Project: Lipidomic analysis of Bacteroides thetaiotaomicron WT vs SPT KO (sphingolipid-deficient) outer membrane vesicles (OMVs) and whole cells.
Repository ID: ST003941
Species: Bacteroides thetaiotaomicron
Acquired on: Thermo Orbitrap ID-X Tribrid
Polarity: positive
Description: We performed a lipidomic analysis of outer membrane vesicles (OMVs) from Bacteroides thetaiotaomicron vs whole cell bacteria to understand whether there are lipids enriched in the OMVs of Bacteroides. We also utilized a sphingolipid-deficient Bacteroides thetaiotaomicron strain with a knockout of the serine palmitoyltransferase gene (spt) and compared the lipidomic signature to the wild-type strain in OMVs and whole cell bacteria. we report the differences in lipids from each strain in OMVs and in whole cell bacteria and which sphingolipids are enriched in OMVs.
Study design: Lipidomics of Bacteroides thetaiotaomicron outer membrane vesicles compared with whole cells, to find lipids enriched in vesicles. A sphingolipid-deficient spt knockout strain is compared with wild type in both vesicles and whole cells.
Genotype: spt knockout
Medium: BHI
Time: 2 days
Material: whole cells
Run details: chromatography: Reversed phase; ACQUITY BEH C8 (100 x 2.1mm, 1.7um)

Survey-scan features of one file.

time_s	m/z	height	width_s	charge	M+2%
710	829.726	2.0e5	4	1	21
711	824.770	2.0e5	4	1	-
711	864.758	5.7e4	21	-	-
711	256.906	2.4e5	297	-	-
711	440.872	5.3e4	73	-	-
711	886.712	4.9e4	10	-	-
711	906.696	4.8e4	16	-	-
711	289.925	4.7e4	68	-	-
712	905.757	1.4e5	3	1	-
712	900.802	1.1e5	4	1	-
712	906.584	7.7e4	23	1	-
712	532.830	5.5e4	2	-	-
712	458.275	5.2e4	83	-	-
712	427.282	5.0e4	51	-	-
713	560.831	5.8e4	34	-	-
713	905.582	1.0e5	16	-	-
713	367.883	5.0e4	32	-	-
713	512.416	4.9e4	64	-	-
714	566.823	5.4e4	26	-	-
714	232.928	7.9e4	5	-	-
714	877.626	9.7e4	3	1	-
715	855.742	1.2e5	5	-	-
715	818.726	8.8e4	54	-	-
715	850.786	1.0e5	3	1	-
716	860.610	8.4e4	89	-	-
716	1233.940	1.5e5	14	-	-
716	856.745	5.2e4	5	-	-
717	1215.910	3.0e5	15	-	-
718	1234.943	6.7e4	14	-	-
718	627.432	7.6e4	5	-	-
718	892.730	4.9e4	59	-	-
718	1217.917	9.9e4	11	-	-
718	843.741	7.5e4	5	1	-
718	665.796	4.8e4	7	-	-
719	232.928	7.6e4	2	-	-
719	832.742	4.9e4	7	-	-
719	1232.937	2.0e5	16	-	-
719	1253.857	1.2e5	12	1	-
719	1237.892	1.0e5	14	1	-
719	838.786	7.8e4	4	1	-
719	563.815	6.8e4	32	-	-
719	646.406	6.2e4	11	2	-
719	938.775	5.0e4	2	-	-
719	627.934	5.0e4	12	-	-
720	876.802	1.4e5	4	1	-
720	1216.913	2.1e5	16	-	-
720	881.756	1.8e5	4	1	-
720	943.728	6.9e4	5	1	-
721	634.796	6.5e4	53	-	-
721	545.830	4.9e4	10	-	-
721	680.828	5.7e4	24	-	-
721	669.787	5.0e4	25	-	-
722	232.928	7.6e4	4	-	-
722	587.818	4.9e4	10	-	-
723	1273.952	1.1e5	13	-	-
723	635.800	5.0e4	2	-	-
724	579.823	6.5e4	5	-	-
724	444.888	5.1e4	14	-	-
725	907.773	1.9e5	3	1	20
725	1274.955	9.3e4	12	-	-
726	1293.976	2.6e5	4	1	43
726	902.817	2.4e5	3	1	19
726	1244.972	4.8e4	9	-	-
726	680.827	5.2e4	26	-	-
726	656.453	4.9e4	13	-	-
726	937.639	4.9e4	3	-	-
726	232.928	9.0e4	6	-	-
726	912.738	4.9e4	4	-	-
728	684.813	5.6e4	24	-	-
728	576.815	5.2e4	7	-	-
728	635.800	4.8e4	9	-	-
729	627.799	6.7e4	16	-	-
729	886.712	5.4e4	13	-	-
729	416.856	5.3e4	24	-	-
729	579.823	4.9e4	13	-	-
729	857.757	1.4e5	4	1	-
729	852.802	1.1e5	4	1	-
730	545.830	5.7e4	7	-	-
730	662.788	4.9e4	8	-	-
730	284.937	9.2e4	165	-	-
731	232.928	9.5e4	3	-	-
731	690.789	5.8e4	14	-	-
731	799.746	4.9e4	3	-	-
731	558.868	4.9e4	44	-	-
732	832.742	4.8e4	4	-	-
733	742.798	5.9e4	21	-	-
733	547.828	5.2e4	15	-	-
733	906.696	4.8e4	17	-	-
733	634.440	1.0e5	10	-	-
733	232.928	9.7e4	2	-	-
733	683.782	5.0e4	19	-	-
734	554.855	5.0e4	43	-	-
735	1230.929	2.9e5	14	1	-
735	1251.907	1.2e5	13	-	-
735	417.870	5.2e4	78	-	-
735	566.823	4.9e4	4	-	-
735	202.934	1.2e5	147	-	-
735	1269.879	5.1e4	11	-	-
735	299.162	4.8e4	17	-	-
735	918.729	5.6e4	45	-	-
736	634.942	7.3e4	14	-	-
736	686.439	4.9e4	25	-	-
737	1246.952	2.6e5	14	-	-
737	1267.872	1.6e5	12	1	-
737	653.413	8.1e4	9	2	-
737	426.856	4.8e4	38	-	-
737	751.769	5.0e4	8	-	-
737	600.817	4.9e4	11	-	-
737	1252.911	9.2e4	13	-	-
737	802.788	5.4e4	11	-	-
738	662.788	4.9e4	4	-	-
738	1247.955	2.1e5	15	1	-
738	1258.988	5.1e4	16	-	-
739	648.972	4.8e4	5	-	-
739	232.928	8.9e4	5	-	-
739	945.746	8.1e4	4	1	-
739	940.791	6.0e4	3	1	-
740	909.788	5.6e4	4	1	-
740	665.796	5.3e4	7	-	-
740	263.934	5.0e4	84	-	-
740	1287.967	5.4e4	14	-	-
740	695.787	5.2e4	11	-	-
740	557.840	4.8e4	14	-	-
741	232.928	8.5e4	3	-	-
741	648.463	5.4e4	18	-	-
742	920.711	5.0e4	16	-	-
743	675.787	5.1e4	5	-	-
743	644.857	5.1e4	11	-	-
743	232.928	9.7e4	4	-	-
743	730.776	5.6e4	9	-	-
744	579.823	6.4e4	18	-	-
744	699.790	5.1e4	11	-	-
745	485.857	5.9e4	61	-	-
745	980.700	5.8e4	4	-	-
746	761.761	5.4e4	11	-	-
746	360.923	4.8e4	5	-	-
747	771.774	5.3e4	7	-	-
748	727.767	4.9e4	12	-	-
749	232.928	1.2e5	4	-	-
749	566.823	5.0e4	11	-	-
749	802.787	4.9e4	2	-	-
749	665.796	5.1e4	5	-	-
750	880.833	1.3e5	4	1	-
750	403.854	7.1e4	89	-	-
751	885.789	1.4e5	3	1	25
751	1262.975	9.2e4	16	-	-
751	232.928	9.3e4	3	-	-
751	480.887	5.0e4	37	-	-
752	660.421	7.8e4	15	-	-
752	460.927	6.7e4	49	-	-
752	945.689	5.5e4	3	-	-
752	799.746	4.9e4	5	-	-
752	709.782	4.8e4	3	-	-
753	601.799	5.8e4	34	-	-
753	708.750	5.2e4	43	-	-
753	232.928	8.9e4	3	-	-
753	611.812	5.3e4	5	-	-
753	689.770	5.1e4	4	-	-
754	1260.968	2.6e5	19	1	-
754	1281.889	1.6e5	14	1	36
754	232.928	1.1e5	7	-	-
754	604.817	5.1e4	2	-	-
755	660.923	7.2e4	17	-	-
755	600.818	5.7e4	2	-	-
755	506.858	4.9e4	23	-	-
755	762.778	5.4e4	3	-	-
756	1265.923	1.2e5	16	1	47
756	734.800	7.9e4	8	-	-
756	1057.916	5.0e4	4	1	-
756	725.401	4.7e4	15	-	-
756	414.895	1.7e5	148	-	-
756	641.448	1.0e5	13	2	-
757	1111.924	6.8e4	3	1	-
758	832.743	5.6e4	4	-	-
758	690.789	5.0e4	14	-	-
759	458.275	5.3e4	34	-	-
759	946.710	6.1e4	8	-	-
759	906.696	5.8e4	4	-	-
760	489.853	5.9e4	19	-	-
760	876.741	5.6e4	16	-	-
760	557.840	5.4e4	19	-	-
760	416.856	5.3e4	26	-	-
760	1042.671	5.0e4	4	-	-
760	920.710	4.9e4	7	-	-
760	635.800	4.9e4	21	-	-
760	675.788	4.9e4	4	-	-
760	427.282	4.8e4	24	-	-
761	566.823	5.8e4	20	-	-
761	543.824	5.0e4	9	-	-
761	613.817	5.0e4	4	-	-
761	604.817	5.8e4	12	-	-
765	932.695	5.2e4	11	-	-
765	512.416	4.9e4	21	-	-
765	926.727	6.5e4	24	-	-
765	563.815	5.2e4	19	-	-
765	533.812	5.2e4	54	-	-
766	683.803	5.5e4	3	-	-
766	1362.039	1.8e5	5	1	55
766	232.928	1.2e5	9	-	-
766	669.787	7.2e4	10	-	-
